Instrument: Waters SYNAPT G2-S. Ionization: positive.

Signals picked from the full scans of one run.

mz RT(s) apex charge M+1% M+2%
139.9635 94 5.9e2 - - -
168.9249 94 5.2e2 - - -
101.9644 94 5.0e2 - - -
237.9583 94 4.7e2 - - -
136.9317 94 4.0e2 - - -
233.9844 94 3.0e2 - - -
132.9039 94 2.5e2 - - -
191.9170 94 2.5e2 - - -
228.8923 94 2.3e2 - - -
144.9935 94 2.3e2 - - -
104.9546 94 1.7e2 - - -
191.9542 94 1.5e2 - - -
329.8408 94 1.4e2 - - -
116.9312 94 1.2e2 - - -
178.9093 99 7.0e2 - - -
208.9562 99 6.4e2 - - -
269.9200 99 6.1e2 - - -
288.9439 99 4.9e2 - - -
287.9169 99 3.9e2 - - -
255.8796 99 3.4e2 - - -
140.9641 99 2.4e2 - - -
131.9866 99 2.1e2 - - -
392.8135 99 1.8e2 - - -
169.9324 99 1.8e2 - - -
227.9038 99 1.7e2 - - -
296.9046 99 1.6e2 - - -
148.9203 99 1.6e2 - - -
221.1615 99 1.3e2 - - -
278.9850 102 3.1e2 - - -
389.8113 102 2.7e2 - - -
385.8356 102 2.3e2 - - -
135.0439 107 3.0e2 - - -
140.9609 107 2.1e2 - - -
335.8603 107 2.1e2 - - -
369.8333 107 2.0e2 - - -
308.8653 107 2.0e2 - - -
216.8698 107 1.7e2 - - -
328.8747 107 1.7e2 - - -
189.9594 107 1.5e2 - - -
178.1238 110 3.3e2 - - -
